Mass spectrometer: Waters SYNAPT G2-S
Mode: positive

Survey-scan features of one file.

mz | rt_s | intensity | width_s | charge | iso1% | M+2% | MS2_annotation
144.101 | 372 | 5.3e3 | 42 | - | - | - |
179.106 | 372 | 4.9e3 | 32 | - | - | - |
334.198 | 372 | 3.7e3 | 17 | - | - | - |
479.183 | 372 | 2.8e3 | 37 | - | - | - |
354.099 | 376 | 6.6e4 | 12 | - | - | - | C16H20NO6S+
457.201 | 376 | 5.5e4 | 22 | 1 | 21 | - |
330.225 | 376 | 5.0e4 | 29 | - | - | - | C17H32NO5+
274.143 | 376 | 4.8e4 | 12 | 1 | 16 | - | C16H20NO3+
411.160 | 376 | 2.9e4 | 17 | 1 | 18 | - |
223.168 | 376 | 1.0e4 | 22 | - | - | - |
235.130 | 376 | 8.7e3 | 25 | - | - | - |
316.191 | 376 | 8.4e3 | 25 | - | - | - |
318.208 | 376 | 7.9e3 | 20 | - | - | - |
281.134 | 376 | 7.7e3 | 29 | - | - | - |
409.144 | 376 | 5.6e3 | 29 | 1 | 25 | - |
297.166 | 376 | 5.4e3 | 17 | - | - | - |
281.171 | 376 | 4.9e3 | 29 | - | - | - |
205.158 | 376 | 4.9e3 | 17 | - | - | - |
195.137 | 376 | 4.5e3 | 20 | - | - | - |
145.101 | 376 | 4.5e3 | 32 | - | - | - |
399.198 | 376 | 4.3e3 | 20 | - | - | - |
191.105 | 376 | 4.0e3 | 42 | - | - | - |
449.175 | 376 | 3.9e3 | 17 | - | - | - |
187.147 | 376 | 3.4e3 | 41 | - | - | - |
177.127 | 376 | 2.8e3 | 54 | - | - | - |
288.158 | 380 | 1.3e5 | 16 | 1 | 17 | - | C17H22NO3+
365.119 | 380 | 1.3e5 | 16 | 1 | 15 | - |
358.257 | 380 | 3.0e4 | 29 | 1 | 22 | - |
199.021 | 380 | 1.7e4 | 16 | - | - | - |
296.124 | 380 | 1.5e4 | 12 | - | - | - |
285.180 | 380 | 1.4e4 | 16 | - | - | - |
310.140 | 380 | 1.3e4 | 29 | 1 | 25 | - |
121.101 | 380 | 1.2e4 | 24 | - | - | - |
189.089 | 380 | 1.2e4 | 20 | - | - | - |
149.096 | 380 | 1.0e4 | 24 | - | - | - |
237.109 | 380 | 9.7e3 | 16 | - | - | - |
253.194 | 380 | 7.8e3 | 16 | - | - | - |
505.237 | 380 | 7.5e3 | 25 | - | - | - |
465.245 | 380 | 7.2e3 | 29 | - | - | - |
203.069 | 380 | 6.6e3 | 29 | 1 | 17 | - |
133.101 | 380 | 6.6e3 | 24 | - | - | - |
291.118 | 380 | 5.7e3 | 29 | - | - | - |
167.106 | 380 | 5.4e3 | 16 | - | - | - |
398.062 | 380 | 5.3e3 | 12 | - | - | - |
323.182 | 380 | 3.0e3 | 58 | - | - | - |
201.054 | 384 | 4.2e4 | 20 | - | - | - |
367.134 | 384 | 3.3e4 | 12 | 1 | 18 | - |
289.218 | 384 | 2.0e4 | 29 | - | - | - |
204.086 | 384 | 1.3e4 | 17 | - | - | - |
349.197 | 384 | 9.0e3 | 12 | - | - | - |
123.116 | 384 | 7.7e3 | 20 | - | - | - |
389.118 | 384 | 5.9e3 | 29 | - | - | - |
336.215 | 388 | 1.0e5 | 12 | - | - | - | C19H30NO4+
414.298 | 388 | 1.9e4 | 12 | 1 | 33 | - |
267.121 | 388 | 1.6e4 | 20 | - | - | - |
453.170 | 388 | 1.6e4 | 20 | - | - | - |
181.085 | 388 | 1.0e4 | 20 | - | - | - |
237.147 | 388 | 9.6e3 | 16 | - | - | - |
302.173 | 388 | 8.5e3 | 12 | - | - | - |
354.225 | 388 | 5.5e3 | 29 | 1 | 23 | - |
135.080 | 388 | 4.9e3 | 16 | - | - | - |
314.173 | 388 | 4.9e3 | 24 | - | - | - |
381.188 | 388 | 3.8e3 | 32 | - | - | - |
409.182 | 388 | 3.6e3 | 20 | - | - | - |
297.180 | 388 | 3.4e3 | 29 | - | - | - |
273.184 | 388 | 3.1e3 | 20 | - | - | - |
378.225 | 388 | 2.7e3 | 12 | - | - | - |
356.241 | 392 | 9.6e4 | 22 | 1 | 19 | - |
529.257 | 392 | 2.3e4 | 20 | 1 | 27 | - |
265.140 | 392 | 1.7e4 | 17 | - | - | - |
344.241 | 392 | 1.6e4 | 20 | - | - | - |
437.176 | 392 | 9.4e3 | 17 | - | - | - |
239.162 | 392 | 6.0e3 | 17 | - | - | - |
277.215 | 392 | 4.8e3 | 20 | - | - | - |
425.175 | 392 | 4.6e3 | 12 | - | - | - |
415.191 | 392 | 3.5e3 | 44 | - | - | - |
261.146 | 392 | 3.2e3 | 20 | - | - | - |
153.127 | 396 | 1.9e4 | 17 | - | - | - |
135.116 | 396 | 1.2e4 | 17 | - | - | - |
295.150 | 401 | 1.6e4 | 20 | - | - | - |
459.217 | 401 | 1.5e4 | 25 | - | - | - |
293.134 | 401 | 1.2e4 | 29 | - | - | - |
437.212 | 401 | 1.2e4 | 17 | - | - | - |
204.086 | 401 | 7.9e3 | 20 | - | - | - |
477.192 | 401 | 5.8e3 | 32 | - | - | - |
314.231 | 404 | 1.3e6 | 17 | 1 | 16 | - |
338.231 | 404 | 4.5e4 | 12 | - | - | - |
355.261 | 404 | 1.3e4 | 17 | - | - | - |
299.196 | 404 | 1.2e4 | 17 | - | - | - |
213.145 | 404 | 1.1e4 | 12 | - | - | - |
149.096 | 404 | 8.2e3 | 17 | - | - | - |
277.140 | 404 | 7.7e3 | 17 | 1 | 17 | - |
439.191 | 404 | 7.1e3 | 32 | - | - | - |
451.191 | 404 | 5.9e3 | 17 | - | - | - |
373.272 | 404 | 4.6e3 | 17 | 1 | 31 | - |
354.132 | 404 | 3.2e3 | 20 | - | - | - |
483.215 | 404 | 3.1e3 | 29 | - | - | - |
118.065 | 404 | 2.9e3 | 49 | - | - | - |
391.134 | 409 | 1.8e4 | 16 | - | - | - |
237.147 | 409 | 1.7e4 | 16 | - | - | - |
453.170 | 409 | 1.6e4 | 16 | - | - | - |
219.173 | 409 | 1.5e4 | 16 | - | - | - |
412.282 | 409 | 1.1e4 | 12 | 1 | 32 | - |
326.231 | 409 | 9.4e3 | 12 | - | - | - |
319.188 | 409 | 6.4e3 | 16 | - | - | - |
435.196 | 409 | 5.7e3 | 16 | - | - | - |
357.276 | 409 | 4.9e3 | 24 | 1 | 38 | - |
147.116 | 409 | 3.5e3 | 41 | - | - | - |
495.217 | 409 | 3.2e3 | 41 | - | - | - |
165.090 | 409 | 3.0e3 | 20 | - | - | - |
193.122 | 409 | 2.6e3 | 49 | - | - | - |
358.257 | 413 | 1.7e5 | 12 | 1 | 20 | - |
441.207 | 413 | 3.6e4 | 17 | 1 | 21 | - |
386.288 | 413 | 2.9e4 | 17 | - | - | - |
257.225 | 413 | 2.5e4 | 17 | - | - | - |
485.233 | 413 | 9.2e3 | 17 | - | - | - |
369.150 | 413 | 9.1e3 | 17 | - | - | - |
229.124 | 413 | 6.4e3 | 29 | - | - | - |
265.177 | 413 | 5.4e3 | 17 | - | - | - |
189.163 | 413 | 5.0e3 | 25 | - | - | - |
521.268 | 413 | 4.7e3 | 29 | - | - | - |
207.173 | 413 | 3.8e3 | 17 | - | - | - |
349.197 | 413 | 3.4e3 | 17 | - | - | - |
430.292 | 413 | 3.2e3 | 58 | - | - | - |
321.166 | 413 | 2.9e3 | 24 | - | - | - |
209.117 | 416 | 2.6e5 | 12 | - | - | - |
414.298 | 416 | 4.9e4 | 16 | 1 | 27 | - |
251.127 | 416 | 2.9e4 | 12 | - | - | - |
261.109 | 416 | 1.7e4 | 16 | - | - | - |
393.149 | 416 | 6.7e3 | 16 | - | - | - |
318.208 | 416 | 6.0e3 | 12 | - | - | - |
314.174 | 416 | 4.1e3 | 12 | - | - | - |
179.142 | 416 | 3.9e3 | 16 | - | - | - |
161.132 | 416 | 3.8e3 | 29 | - | - | - |
137.132 | 416 | 3.5e3 | 16 | - | - | - |
651.366 | 416 | 2.7e3 | 16 | - | - | - |
328.247 | 421 | 3.2e5 | 12 | 1 | 18 | - |
437.212 | 421 | 2.9e4 | 17 | 1 | 20 | - |
255.209 | 421 | 1.3e4 | 17 | - | - | - |
479.222 | 421 | 1.1e4 | 20 | - | - | - |
413.176 | 421 | 1.1e4 | 25 | - | - | - |
300.158 | 421 | 9.8e3 | 32 | - | - | - |
203.179 | 421 | 5.9e3 | 17 | - | - | - |
322.139 | 421 | 5.0e3 | 20 | - | - | - |
523.247 | 421 | 4.1e3 | 25 | - | - | - |
455.222 | 421 | 3.8e3 | 25 | - | - | - |
263.199 | 421 | 2.9e3 | 25 | - | - | - |
340.246 | 425 | 1.9e4 | 13 | - | - | - |
344.187 | 425 | 7.2e3 | 24 | - | - | - |
395.166 | 425 | 5.9e3 | 20 | - | - | - |
511.247 | 425 | 3.8e3 | 17 | - | - | - |
377.227 | 425 | 3.1e3 | 24 | - | - | - |
275.037 | 425 | 3.0e3 | 17 | - | - | - |
384.272 | 430 | 1.7e4 | 17 | - | - | - |
163.147 | 430 | 4.9e3 | 17 | - | - | - |
483.249 | 430 | 3.3e3 | 17 | - | - | - |
355.261 | 433 | 1.9e4 | 20 | 1 | 25 | - |
373.271 | 433 | 7.4e3 | 28 | - | - | - |
443.222 | 433 | 7.2e3 | 25 | - | - | - |
337.251 | 433 | 5.0e3 | 25 | - | - | - |
513.263 | 438 | 3.6e4 | 12 | 1 | 25 | - |
342.262 | 438 | 2.7e4 | 15 | - | - | - |
279.230 | 438 | 1.3e4 | 12 | - | - | - |
535.246 | 438 | 3.6e3 | 12 | - | - | - |
337.233 | 438 | 3.0e3 | 15 | - | - | - |
416.313 | 441 | 4.2e4 | 17 | - | - | - | C26H42NO3+
288.288 | 441 | 8.5e3 | 15 | - | - | - |
271.187 | 441 | 4.5e3 | 12 | - | - | - |
419.201 | 445 | 5.8e3 | 15 | 1 | 16 | - |
203.178 | 445 | 4.4e3 | 15 | - | - | - |
237.147 | 450 | 4.9e3 | 16 | - | - | - |
405.222 | 450 | 3.6e3 | 13 | - | - | - |
449.248 | 453 | 4.3e3 | 25 | 1 | 23 | - |
493.274 | 453 | 3.5e3 | 20 | - | - | - |
209.116 | 458 | 6.9e4 | 21 | - | - | - |
350.252 | 466 | 3.1e3 | 33 | 1 | 32 | 5 |
139.987 | 469 | 3.6e3 | 124 | 1 | 8 | - |
316.319 | 473 | 3.3e4 | 15 | - | - | - |
285.202 | 478 | 4.8e3 | 28 | - | - | - |
337.102 | 481 | 3.0e4 | 12 | - | - | - |
359.238 | 489 | 1.6e4 | 16 | 1 | 18 | - |
402.355 | 501 | 3.9e3 | 12 | - | - | - |
286.310 | 501 | 2.9e3 | 23 | - | - | - |
357.223 | 509 | 2.9e3 | 25 | - | - | - |
263.197 | 509 | 2.6e3 | 20 | - | - | - |
381.107 | 514 | 6.6e3 | 13 | - | - | - |
365.134 | 517 | 6.6e4 | 13 | 1 | 19 | - |
335.123 | 522 | 5.8e4 | 15 | - | - | - |
351.097 | 522 | 3.4e4 | 15 | - | - | - |
317.207 | 522 | 3.0e3 | 15 | - | - | - |
301.139 | 525 | 2.9e4 | 12 | - | - | - |
295.186 | 534 | 3.8e3 | 25 | - | - | - |
311.125 | 542 | 6.9e3 | 21 | - | - | - |
313.212 | 542 | 5.5e3 | 17 | - | - | - |
507.325 | 542 | 4.9e3 | 17 | - | - | - |
419.275 | 542 | 4.0e3 | 13 | - | - | - |
375.247 | 542 | 3.5e3 | 13 | - | - | - |
331.223 | 542 | 3.4e3 | 13 | - | - | - |
350.264 | 545 | 6.3e3 | 17 | - | - | - |
297.238 | 554 | 2.7e4 | 17 | 1 | 18 | - |
341.264 | 554 | 1.0e4 | 20 | 1 | 20 | - |
228.231 | 554 | 3.3e3 | 17 | - | - | - |
517.367 | 557 | 4.9e3 | 24 | - | - | - |
399.305 | 565 | 5.1e3 | 20 | 1 | 27 | - |
144.101 | 565 | 4.2e3 | 113 | 1 | 11 | - |
443.331 | 565 | 4.0e3 | 20 | 1 | 29 | - |
311.254 | 570 | 3.9e4 | 17 | 1 | 18 | - |
355.280 | 570 | 1.8e4 | 17 | 1 | 18 | - |
327.227 | 570 | 2.9e3 | 24 | - | - | - |
487.358 | 570 | 2.6e3 | 28 | - | - | - |
337.233 | 574 | 1.4e4 | 17 | 1 | 19 | - |
256.262 | 574 | 5.1e3 | 17 | - | - | - |
270.278 | 578 | 5.2e3 | 12 | - | - | - |
282.278 | 578 | 3.6e3 | 15 | - | - | - |
282.220 | 582 | 3.3e3 | 16 | - | - | - |
522.593 | 582 | 2.7e3 | 12 | - | - | - |
668.614 | 585 | 1.8e4 | 15 | - | - | - | C41H82NO5+
325.269 | 585 | 1.5e4 | 12 | 1 | 22 | - |
170.096 | 585 | 6.6e3 | 244 | - | - | - |
413.321 | 594 | 1.0e4 | 16 | - | - | - |
369.295 | 594 | 1.0e4 | 20 | 1 | 22 | - |
457.347 | 594 | 7.8e3 | 21 | - | - | - |
501.372 | 594 | 5.4e3 | 16 | - | - | - |
550.624 | 598 | 1.1e4 | 13 | 1 | 39 | - |
696.644 | 602 | 4.4e3 | 12 | - | - | - |
495.335 | 613 | 3.8e3 | 15 | - | - | - |
383.310 | 613 | 3.1e3 | 15 | - | - | - |
215.125 | 626 | 3.4e3 | 245 | - | - | - |
524.356 | 626 | 3.1e3 | 13 | - | - | - |
393.295 | 634 | 1.0e4 | 12 | - | - | - |
413.264 | 634 | 8.2e3 | 15 | 1 | 24 | - |
429.238 | 634 | 5.2e3 | 15 | 1 | 30 | - |
553.377 | 641 | 3.3e3 | 23 | - | - | - |
217.104 | 646 | 6.0e3 | 249 | 1 | 13 | - |
441.294 | 658 | 4.7e3 | 20 | 1 | 32 | - |
582.398 | 658 | 3.5e3 | 12 | - | - | - |
457.268 | 662 | 3.3e3 | 24 | 1 | 31 | - |
684.197 | 694 | 4.7e3 | 16 | 1 | 66 | 46 |
610.179 | 702 | 1.0e4 | 16 | 1 | 57 | 43 |
229.140 | 705 | 5.2e3 | 245 | - | - | - |
173.078 | 713 | 7.0e3 | 249 | - | - | - |
124.087 | 718 | 1.2e4 | 245 | - | - | - |
685.431 | 733 | 1.1e4 | 16 | - | - | - |
701.405 | 733 | 7.4e3 | 16 | - | - | - |
663.449 | 733 | 5.4e3 | 20 | - | - | - |
125.082 | 781 | 3.4e3 | 237 | - | - | - |
103.955 | 794 | 4.8e3 | 25 | - | - | - |
144.982 | 794 | 2.7e3 | 25 | - | - | - |
230.139 | 797 | 5.3e3 | 20 | 1 | 10 | - |
194.117 | 797 | 3.2e3 | 20 | - | - | - |
247.165 | 802 | 4.2e3 | 28 | - | - | - |
133.929 | 806 | 4.1e3 | 12 | - | - | - |
113.963 | 817 | 1.4e4 | 36 | 1 | 4 | - |
141.958 | 822 | 3.5e3 | 39 | - | - | - |
126.971 | 822 | 3.3e3 | 44 | - | - | - |
137.987 | 825 | 1.1e4 | 36 | 1 | 8 | - |
159.956 | 830 | 3.3e3 | 44 | - | - | - |
